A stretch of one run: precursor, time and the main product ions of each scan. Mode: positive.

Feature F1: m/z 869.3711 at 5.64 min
245.0610 / 108, 407.0220 / 116, 437.1933 / 999, 437.8632 / 153, 438.1968 / 319, 439.1968 / 125, 453.1659 / 708, 454.1768 / 174, 455.1664 / 239, 456.1648 / 134, 468.2892 / 136, 512.1309 / 140, 670.4253 / 131, 675.0759 / 108, 687.6297 / 151, 700.0099 / 144, 719.3964 / 121, 772.0586 / 144

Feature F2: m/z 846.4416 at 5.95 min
119.0840 / 546, 129.0512 / 54, 135.0771 / 184, 140.0770 / 65, 184.0723 / 53, 185.0820 / 59, 261.1174 / 57, 273.9857 / 59, 281.1378 / 191, 282.1347 / 86, 295.1235 / 63, 415.2106 / 999, 415.3089 / 54, 416.2173 / 187, 432.2436 / 83, 437.1921 / 534, 438.2039 / 74, 662.6121 / 50

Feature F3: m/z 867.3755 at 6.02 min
119.0860 / 72, 185.1686 / 91, 424.1789 / 78, 437.1948 / 154, 438.2014 / 73, 451.2650 / 83, 453.1658 / 999, 454.1696 / 310, 454.2651 / 77, 455.1676 / 216, 569.0983 / 77, 582.1129 / 78, 605.5535 / 108, 606.5795 / 71, 621.8957 / 75, 629.1492 / 78, 630.5460 / 83, 804.8431 / 72

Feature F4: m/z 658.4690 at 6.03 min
166.0230 / 108, 204.9117 / 102, 210.0080 / 156, 210.1405 / 154, 216.2413 / 106, 217.0254 / 150, 244.2635 / 999, 244.7593 / 98, 245.2662 / 117, 319.1925 / 117, 345.2045 / 106, 355.1958 / 154, 356.2006 / 98, 371.2809 / 127, 437.1940 / 304, 439.5202 / 154, 454.1846 / 148, 602.2643 / 106

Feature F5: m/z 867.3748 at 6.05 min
204.8093 / 132, 252.1285 / 109, 272.3301 / 117, 280.2366 / 109, 281.1291 / 122, 289.7194 / 139, 437.1867 / 393, 438.1961 / 248, 453.1685 / 999, 453.2744 / 124, 454.1720 / 621, 455.1720 / 395, 511.8117 / 109, 543.1263 / 122, 603.5238 / 113, 605.6108 / 120, 697.8661 / 113, 719.3594 / 113

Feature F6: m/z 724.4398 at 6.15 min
119.0881 / 57, 147.0648 / 55, 156.1220 / 47, 157.1046 / 51, 164.9260 / 56, 168.0681 / 64, 185.0793 / 63, 204.0844 / 49, 310.2776 / 67, 314.3068 / 62, 395.2971 / 48, 436.8819 / 73, 437.1022 / 54, 437.1945 / 999, 438.1976 / 342, 439.2037 / 80, 453.1651 / 100, 487.1527 / 48

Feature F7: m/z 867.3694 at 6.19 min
438.1901 / 45, 453.1680 / 999, 454.1714 / 252, 455.1707 / 125

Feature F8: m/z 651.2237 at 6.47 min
165.1073 / 113, 215.0910 / 109, 249.1041 / 115, 255.8919 / 109, 275.1286 / 111, 335.1357 / 111, 335.2208 / 170, 337.1049 / 999, 337.2054 / 117, 337.2379 / 179, 339.1102 / 124, 339.2492 / 273, 369.0243 / 131, 437.1938 / 153, 480.8989 / 140, 517.1270 / 120, 530.6578 / 140, 573.3453 / 135

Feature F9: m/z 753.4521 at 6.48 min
168.0731 / 51, 307.2351 / 50, 337.1021 / 80, 338.1093 / 61, 339.2510 / 291, 339.2974 / 56, 340.2530 / 68, 366.1506 / 67, 411.2354 / 68, 432.2448 / 52, 432.8690 / 50, 437.1060 / 52, 437.1930 / 999, 437.2861 / 57, 438.1960 / 403, 439.1946 / 84, 440.2244 / 64, 622.1232 / 48

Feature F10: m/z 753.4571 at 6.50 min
186.0732 / 138, 204.0908 / 140, 215.1027 / 156, 228.1308 / 125, 282.0730 / 127, 282.2266 / 140, 301.2924 / 134, 337.1987 / 134, 339.2446 / 171, 389.3088 / 160, 416.1966 / 136, 434.0612 / 132, 437.1943 / 999, 438.2015 / 224, 453.2107 / 136, 514.1255 / 145, 553.2298 / 136, 751.3624 / 130

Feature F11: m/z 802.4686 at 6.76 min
97.9024 / 97, 124.9973 / 90, 154.0821 / 88, 184.0740 / 999, 225.9832 / 99, 277.3026 / 113, 296.2931 / 92, 320.1522 / 91, 415.2237 / 175, 433.2309 / 364, 434.2387 / 219, 476.2764 / 716, 477.2731 / 243, 478.2896 / 110, 519.4942 / 94, 619.5533 / 94, 762.2971 / 97, 785.6797 / 91

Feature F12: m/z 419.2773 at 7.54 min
95.0575 / 112, 107.0317 / 138, 119.0838 / 112, 130.0614 / 134, 132.0914 / 114, 170.0945 / 138, 171.0629 / 242, 181.1628 / 136, 184.0731 / 151, 185.0625 / 115, 201.0966 / 112, 203.1115 / 123, 229.0805 / 108, 235.1037 / 142, 247.2472 / 110, 254.1873 / 110, 293.1295 / 121, 419.2773 / 999

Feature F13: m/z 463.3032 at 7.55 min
99.0327 / 42, 111.0356 / 41, 114.0576 / 42, 127.0367 / 40, 156.0766 / 80, 163.0348 / 40, 215.0914 / 44, 222.1301 / 46, 236.1444 / 47, 276.1453 / 41, 294.3159 / 211, 307.1680 / 45, 312.3305 / 123, 339.3646 / 40, 351.2434 / 42, 377.1862 / 55, 392.2938 / 111, 463.3034 / 999

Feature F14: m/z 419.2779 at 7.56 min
101.0728 / 82, 108.0894 / 121, 118.0871 / 75, 129.0885 / 83, 130.0592 / 74, 139.0438 / 66, 173.0211 / 66, 206.0944 / 65, 264.3234 / 92, 271.2061 / 75, 275.1519 / 71, 295.1992 / 93, 340.2917 / 65, 343.2573 / 81, 353.2244 / 80, 411.2238 / 78, 416.3591 / 65, 419.2758 / 999

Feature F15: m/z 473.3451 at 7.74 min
113.0556 / 67, 121.0638 / 65, 122.1049 / 71, 154.1290 / 63, 159.1142 / 67, 176.0358 / 59, 203.0067 / 63, 211.1474 / 59, 254.1334 / 70, 258.7235 / 79, 307.2702 / 61, 313.2082 / 73, 340.0128 / 69, 360.1883 / 69, 385.3458 / 59, 434.2708 / 64, 435.2548 / 73, 473.3432 / 999

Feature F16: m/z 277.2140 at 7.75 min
79.0547 / 110, 91.0594 / 118, 95.0866 / 97, 109.1044 / 115, 113.0535 / 95, 117.0727 / 144, 121.0275 / 197, 147.1203 / 107, 149.0216 / 999, 150.0220 / 94, 194.0696 / 102, 194.1388 / 76, 195.1372 / 87, 201.0448 / 165, 201.1671 / 82, 215.1785 / 81, 233.1268 / 91, 239.1381 / 91

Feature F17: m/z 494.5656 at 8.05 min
64.8902 / 51, 94.0697 / 59, 118.0815 / 67, 167.0850 / 58, 186.1327 / 52, 226.9253 / 63, 237.1778 / 51, 242.2860 / 52, 248.1794 / 71, 266.1847 / 69, 272.2938 / 60, 309.2734 / 61, 349.1562 / 55, 394.3056 / 57, 413.3200 / 98, 414.3321 / 120, 492.4846 / 61, 494.5627 / 999

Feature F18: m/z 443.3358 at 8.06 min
93.0685 / 87, 114.0874 / 78, 118.0838 / 60, 134.9975 / 64, 136.0667 / 67, 143.1285 / 72, 152.1464 / 72, 153.0353 / 77, 177.0687 / 101, 184.0749 / 79, 185.1093 / 76, 201.1335 / 72, 209.1420 / 63, 221.1151 / 77, 270.2773 / 70, 335.2831 / 70, 384.2661 / 70, 443.3355 / 999

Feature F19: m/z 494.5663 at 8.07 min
122.1007 / 92, 141.0906 / 95, 166.0949 / 91, 184.0734 / 135, 207.0973 / 91, 212.8784 / 108, 231.1251 / 94, 241.2147 / 103, 265.2680 / 132, 281.0692 / 107, 305.2632 / 99, 333.3095 / 99, 386.3028 / 111, 413.3260 / 307, 414.3354 / 103, 437.3437 / 86, 485.3035 / 91, 494.5657 / 999

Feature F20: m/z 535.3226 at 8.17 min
103.8514 / 41, 107.0871 / 44, 109.0731 / 44, 111.1130 / 42, 252.2645 / 129, 256.2586 / 40, 264.2673 / 999, 265.2717 / 90, 282.2836 / 117, 395.3555 / 126, 457.3446 / 47, 489.2903 / 60, 489.3440 / 58, 490.2990 / 57, 502.4944 / 51, 535.3226 / 245

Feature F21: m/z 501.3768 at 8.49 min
84.0411 / 104, 86.0964 / 131, 93.0641 / 121, 104.1049 / 106, 109.1002 / 93, 111.0586 / 114, 163.1464 / 152, 209.1086 / 101, 229.0775 / 109, 234.0534 / 98, 274.2952 / 101, 282.2266 / 116, 283.2494 / 101, 299.2395 / 94, 324.2661 / 106, 367.0833 / 104, 371.2425 / 96, 501.3782 / 999

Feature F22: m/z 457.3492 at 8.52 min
116.1025 / 57, 123.1152 / 52, 124.0898 / 56, 130.0885 / 48, 132.0788 / 69, 144.0811 / 49, 156.1374 / 51, 172.1356 / 55, 174.1461 / 51, 201.1670 / 55, 213.0724 / 49, 279.2255 / 51, 325.3091 / 119, 326.3165 / 67, 414.1913 / 48, 454.5070 / 46, 455.5053 / 58, 457.3496 / 999

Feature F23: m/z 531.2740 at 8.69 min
80.0173 / 147, 119.0121 / 170, 119.0834 / 999, 120.0838 / 262, 133.0627 / 656, 133.0881 / 158, 139.1139 / 154, 159.1166 / 276, 165.0879 / 145, 171.1148 / 136, 178.1333 / 151, 184.0772 / 158, 199.1065 / 228, 222.0112 / 149, 263.1241 / 208, 275.2405 / 156, 319.2312 / 151, 514.3549 / 138

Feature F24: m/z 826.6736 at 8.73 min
124.9980 / 55, 184.0726 / 999, 185.0748 / 48, 264.2661 / 104, 305.9827 / 53, 366.1434 / 80, 628.6027 / 69, 641.6168 / 40, 646.6138 / 121, 647.6200 / 70, 808.6688 / 41, 823.5714 / 150, 823.6412 / 42, 824.5767 / 97

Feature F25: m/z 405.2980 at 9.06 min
81.0288 / 197, 121.0988 / 288, 124.9962 / 219, 125.0877 / 175, 135.0413 / 171, 135.0796 / 166, 137.0783 / 178, 150.0853 / 222, 184.0706 / 412, 206.1518 / 390, 221.1737 / 310, 250.1767 / 999, 264.2629 / 222, 266.1732 / 163, 297.1045 / 192, 367.2777 / 163, 403.3196 / 361, 405.2985 / 280

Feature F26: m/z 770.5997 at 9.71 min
118.0833 / 61, 146.9855 / 72, 164.0091 / 51, 164.1125 / 41, 184.0726 / 999, 188.1040 / 41, 265.1607 / 46, 375.2668 / 43, 389.3790 / 42, 599.4958 / 58, 617.5131 / 42, 625.5164 / 82, 626.5155 / 64, 627.5326 / 117, 630.5632 / 46, 633.5633 / 51, 767.5757 / 81, 768.5968 / 79

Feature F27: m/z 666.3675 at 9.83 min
97.0525 / 178, 215.1512 / 157, 243.2130 / 218, 265.2690 / 198, 321.2342 / 233, 335.1815 / 272, 355.2906 / 152, 425.3989 / 157, 433.1513 / 290, 453.1184 / 379, 509.1817 / 157, 510.1944 / 159, 599.5057 / 329, 608.3824 / 205, 621.3077 / 999, 622.3111 / 422, 623.3087 / 316, 666.3599 / 157

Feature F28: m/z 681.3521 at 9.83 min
215.1408 / 82, 223.0499 / 68, 271.2046 / 195, 272.2085 / 110, 279.1155 / 198, 335.1765 / 154, 397.0580 / 68, 453.1293 / 76, 509.1849 / 490, 509.2532 / 71, 510.1859 / 211, 537.4837 / 161, 565.2501 / 423, 621.3080 / 420, 622.3199 / 130, 623.3183 / 71, 643.2932 / 999, 644.2928 / 232

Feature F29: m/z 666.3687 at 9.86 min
109.0981 / 197, 223.0540 / 130, 263.2336 / 122, 279.1194 / 190, 335.1777 / 314, 337.2716 / 220, 339.2947 / 120, 433.1538 / 185, 509.1903 / 325, 510.1882 / 156, 523.4827 / 130, 565.2482 / 170, 566.2479 / 235, 599.5013 / 273, 617.5196 / 220, 621.3094 / 999, 622.3168 / 419, 664.4600 / 212

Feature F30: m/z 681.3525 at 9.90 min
241.1932 / 45, 279.1142 / 86, 283.2729 / 44, 335.1763 / 112, 453.1215 / 63, 509.1852 / 294, 510.1855 / 100, 538.4863 / 42, 539.5161 / 42, 565.2475 / 174, 566.2527 / 63, 621.3081 / 247, 622.3137 / 106, 643.2932 / 999, 644.2991 / 203, 645.2980 / 45, 661.3016 / 43, 677.5245 / 45

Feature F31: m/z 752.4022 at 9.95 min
86.0953 / 94, 95.0817 / 83, 101.0692 / 72, 132.1005 / 405, 146.9802 / 114, 184.0712 / 999, 185.0743 / 116, 335.1840 / 77, 361.2734 / 122, 364.2652 / 75, 413.2628 / 116, 565.2485 / 141, 566.2480 / 128, 621.3077 / 196, 622.3177 / 119, 623.3378 / 79, 748.6266 / 83, 750.5696 / 68

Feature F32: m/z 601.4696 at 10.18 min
95.0672 / 122, 97.0654 / 107, 101.0667 / 200, 119.0946 / 130, 129.0929 / 113, 149.1283 / 108, 151.1035 / 112, 163.1489 / 142, 165.1661 / 113, 189.1334 / 125, 228.9993 / 108, 247.1940 / 113, 264.2686 / 195, 301.2199 / 129, 311.3009 / 127, 365.1473 / 110, 487.3239 / 139, 601.4683 / 999

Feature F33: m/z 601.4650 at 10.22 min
79.0635 / 113, 121.0613 / 77, 151.1450 / 73, 173.1465 / 94, 175.0165 / 82, 177.1325 / 73, 211.1473 / 82, 217.0985 / 74, 255.2310 / 79, 265.0800 / 91, 275.0792 / 75, 295.2660 / 82, 301.2130 / 75, 361.2340 / 73, 408.7883 / 73, 433.2633 / 82, 599.6278 / 83, 601.4620 / 999

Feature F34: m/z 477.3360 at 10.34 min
98.9791 / 442, 106.0653 / 484, 109.0982 / 678, 119.0860 / 533, 121.1010 / 345, 123.1165 / 484, 125.0595 / 345, 144.0789 / 363, 155.0096 / 612, 200.2547 / 394, 234.2177 / 363, 236.1229 / 400, 246.9223 / 502, 280.3031 / 369, 419.3065 / 375, 422.1425 / 454, 474.3975 / 684, 475.3192 / 999

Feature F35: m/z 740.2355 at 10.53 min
124.0808 / 83, 152.0699 / 87, 184.0710 / 999, 185.0768 / 184, 186.0744 / 160, 229.1673 / 95, 428.3065 / 88, 445.3519 / 134, 602.5202 / 125, 603.5356 / 199, 699.2086 / 945, 700.2089 / 452, 701.2077 / 540, 701.3596 / 87, 703.2032 / 84, 705.8002 / 92, 736.5731 / 586, 737.5787 / 294

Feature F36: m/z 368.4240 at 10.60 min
95.0864 / 174, 106.0650 / 243, 109.1031 / 204, 123.1106 / 140, 124.9996 / 128, 133.1213 / 131, 145.1280 / 154, 186.1813 / 199, 189.1632 / 131, 191.0131 / 133, 228.2835 / 142, 238.2532 / 167, 311.3003 / 133, 324.3224 / 179, 325.3366 / 131, 326.3844 / 128, 356.2073 / 128, 368.4249 / 999

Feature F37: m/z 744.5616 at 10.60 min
81.0683 / 61, 93.8788 / 58, 95.0875 / 60, 120.9783 / 75, 152.1484 / 55, 164.1557 / 62, 184.0714 / 999, 185.0742 / 85, 240.1254 / 84, 503.3687 / 58, 601.5128 / 92, 602.5483 / 130, 603.5355 / 430, 604.5390 / 195, 605.5475 / 387, 606.5494 / 120, 701.2170 / 65, 742.4500 / 70

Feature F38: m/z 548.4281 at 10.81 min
101.0689 / 150, 110.0906 / 174, 112.0915 / 148, 128.1031 / 150, 130.1610 / 157, 173.1306 / 159, 264.2684 / 851, 282.2799 / 800, 284.2626 / 256, 296.2925 / 163, 363.1727 / 265, 364.1750 / 181, 419.2328 / 289, 503.4046 / 152, 508.5457 / 999, 509.5475 / 635, 545.4500 / 163, 548.4265 / 690

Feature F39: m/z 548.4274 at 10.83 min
149.1305 / 109, 166.1003 / 110, 168.1992 / 116, 185.0980 / 101, 264.2688 / 353, 267.1558 / 131, 268.1989 / 128, 275.1744 / 98, 282.2785 / 999, 283.2824 / 148, 363.1690 / 131, 508.5450 / 533, 509.5491 / 214, 534.7219 / 100, 545.4033 / 204, 545.4521 / 110, 546.4789 / 110, 548.4263 / 397

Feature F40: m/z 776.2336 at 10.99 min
110.0699 / 145, 111.0904 / 207, 115.0816 / 149, 184.0729 / 999, 185.0786 / 164, 223.0649 / 152, 225.0478 / 179, 355.0711 / 309, 356.0734 / 146, 359.0309 / 234, 371.1001 / 450, 372.1027 / 164, 373.1290 / 194, 431.0894 / 142, 597.4885 / 162, 607.3860 / 264, 663.4529 / 315, 664.4502 / 139

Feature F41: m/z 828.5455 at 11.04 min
124.0816 / 95, 125.0844 / 80, 132.0728 / 71, 133.0868 / 74, 148.0836 / 88, 163.0913 / 157, 164.1156 / 116, 165.1120 / 775, 166.0964 / 999, 167.0954 / 102, 167.1258 / 232, 168.1098 / 142, 184.0723 / 890, 264.2675 / 145, 384.3832 / 74, 630.6069 / 109, 648.6242 / 120, 825.6171 / 86

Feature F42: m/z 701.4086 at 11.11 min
98.9812 / 109, 109.0970 / 155, 184.0710 / 393, 252.2688 / 146, 264.2675 / 999, 265.2699 / 308, 282.2824 / 198, 283.2788 / 177, 337.2727 / 189, 339.2887 / 273, 503.4969 / 124, 504.5107 / 112, 520.5078 / 164, 521.5116 / 116, 563.5029 / 412, 605.5456 / 152, 682.5593 / 113, 701.4088 / 373

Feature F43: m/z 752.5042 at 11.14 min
86.0945 / 135, 131.0699 / 170, 184.0714 / 573, 185.0740 / 132, 413.3749 / 137, 495.2690 / 261, 496.2622 / 141, 551.3282 / 730, 553.3421 / 158, 554.3338 / 185, 607.3906 / 999, 608.3936 / 428, 608.4333 / 219, 609.3993 / 267, 663.4541 / 519, 664.4599 / 321, 664.7192 / 133, 665.4440 / 169

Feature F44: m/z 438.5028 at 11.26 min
109.0961 / 120, 121.0967 / 132, 125.0884 / 143, 127.1041 / 127, 142.1607 / 156, 156.0848 / 172, 180.1449 / 123, 185.1065 / 116, 199.0779 / 167, 209.1304 / 114, 232.1537 / 120, 254.2793 / 114, 256.7673 / 116, 295.1514 / 127, 321.3555 / 116, 375.3945 / 149, 407.4380 / 154, 438.5042 / 999

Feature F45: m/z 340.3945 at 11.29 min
111.0462 / 167, 114.0896 / 97, 123.1177 / 114, 134.0960 / 101, 143.0668 / 97, 144.0791 / 107, 145.0806 / 114, 174.1370 / 107, 179.1753 / 122, 185.0715 / 120, 196.1719 / 95, 200.1369 / 97, 224.1524 / 105, 239.1016 / 138, 250.1599 / 111, 279.2527 / 105, 298.3122 / 97, 340.3915 / 999

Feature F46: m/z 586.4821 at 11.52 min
81.0647 / 67, 86.1149 / 68, 163.0780 / 73, 173.0134 / 77, 191.0824 / 67, 193.1212 / 69, 261.2238 / 67, 284.2810 / 78, 307.2253 / 67, 307.3099 / 148, 308.2960 / 240, 325.3208 / 139, 417.3130 / 66, 444.3471 / 67, 488.2860 / 72, 583.5878 / 102, 584.5992 / 130, 586.4806 / 999

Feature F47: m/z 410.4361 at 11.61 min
79.0600 / 446, 86.0908 / 322, 109.0982 / 328, 112.1149 / 483, 118.0880 / 311, 126.1288 / 328, 142.0674 / 360, 162.9992 / 344, 163.1134 / 403, 178.1653 / 371, 184.0730 / 693, 214.2494 / 317, 225.2218 / 344, 252.2694 / 999, 263.1611 / 338, 264.2651 / 338, 270.3130 / 328, 342.1201 / 333

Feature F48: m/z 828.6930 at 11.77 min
184.0725 / 322, 227.2039 / 110, 252.2686 / 242, 264.2672 / 999, 265.2691 / 283, 266.2821 / 120, 283.2794 / 120, 384.3856 / 105, 444.3276 / 103, 618.6152 / 165, 630.6204 / 631, 631.6193 / 350, 632.6305 / 340, 648.6342 / 449, 649.6340 / 296, 650.6304 / 117, 810.6804 / 118, 811.6831 / 123

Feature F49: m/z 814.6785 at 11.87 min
86.0946 / 107, 127.1468 / 83, 184.0733 / 999, 207.9919 / 77, 264.2681 / 177, 265.2784 / 83, 337.2953 / 81, 399.2398 / 83, 605.6307 / 87, 616.0261 / 86, 617.6026 / 220, 634.6147 / 144, 635.6171 / 90, 638.6161 / 111, 752.5196 / 107, 796.6592 / 94, 797.6759 / 81, 812.5265 / 83

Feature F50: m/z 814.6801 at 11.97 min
86.1038 / 82, 93.0680 / 98, 98.9813 / 85, 99.1317 / 81, 124.9974 / 113, 133.0827 / 81, 184.0736 / 999, 207.9965 / 130, 264.2692 / 465, 265.2707 / 180, 266.8796 / 91, 421.2408 / 86, 604.6120 / 135, 609.1971 / 82, 616.6006 / 204, 634.6094 / 92, 636.6227 / 108, 796.6763 / 172

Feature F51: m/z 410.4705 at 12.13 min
101.0698 / 162, 109.0981 / 124, 111.1152 / 145, 132.1028 / 124, 137.1341 / 122, 141.0645 / 139, 149.1322 / 137, 151.1157 / 183, 205.2019 / 166, 217.1864 / 126, 224.2443 / 124, 238.2535 / 126, 242.2824 / 133, 347.2979 / 129, 368.3893 / 162, 369.4062 / 139, 373.3404 / 124, 410.4748 / 999

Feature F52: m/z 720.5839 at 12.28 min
91.0499 / 96, 184.0719 / 999, 185.1145 / 81, 187.1403 / 81, 210.1376 / 73, 237.2298 / 107, 239.0735 / 95, 295.2331 / 69, 349.2788 / 72, 576.5340 / 69, 577.5168 / 93, 578.5165 / 74, 582.5828 / 81, 605.5413 / 101, 642.9450 / 69, 677.5310 / 72, 678.3073 / 76, 720.5895 / 86

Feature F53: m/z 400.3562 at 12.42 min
95.0849 / 999, 101.0750 / 878, 121.0619 / 756, 124.0858 / 797, 154.1294 / 729, 177.1209 / 837, 201.1282 / 783, 257.1822 / 770, 259.1944 / 986, 264.2658 / 770, 275.1690 / 864, 291.2649 / 837, 293.2870 / 851, 311.2281 / 823, 314.3006 / 864, 364.3321 / 810, 382.4025 / 729, 398.3402 / 797

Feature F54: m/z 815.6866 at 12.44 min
133.0914 / 205, 184.0723 / 917, 185.0745 / 244, 198.1816 / 152, 237.0588 / 173, 264.2689 / 999, 265.2740 / 230, 282.2815 / 278, 352.3561 / 173, 604.5979 / 157, 605.6143 / 307, 616.6042 / 412, 617.6072 / 464, 634.6158 / 473, 635.6111 / 498, 796.6700 / 394, 797.6686 / 212, 815.6967 / 196

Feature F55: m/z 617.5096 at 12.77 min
91.0631 / 503, 124.0883 / 607, 125.0771 / 767, 183.1102 / 503, 193.1317 / 440, 197.1860 / 471, 225.1200 / 440, 247.2048 / 999, 264.2647 / 664, 291.2199 / 496, 324.0330 / 479, 335.2095 / 559, 376.1490 / 479, 380.3319 / 559, 614.5494 / 496, 615.4926 / 623, 615.5411 / 791, 617.5038 / 807

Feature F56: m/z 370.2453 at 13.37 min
108.0665 / 175, 113.0640 / 179, 124.0836 / 999, 125.0860 / 161, 147.1106 / 147, 164.0922 / 135, 165.1153 / 168, 189.1068 / 170, 190.0982 / 154, 198.9403 / 142, 209.0411 / 156, 214.0863 / 170, 268.2605 / 156, 287.8477 / 172, 292.8709 / 177, 324.3339 / 264, 326.8411 / 154, 368.4231 / 466

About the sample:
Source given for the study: Pseudomonas aeruginosa group
Acquired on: maXis
Material: sputum culture in artificial CF medium
Setting: pH 7.5
Health: cystic fibrosis
Dataset: WinCF pH Experiments
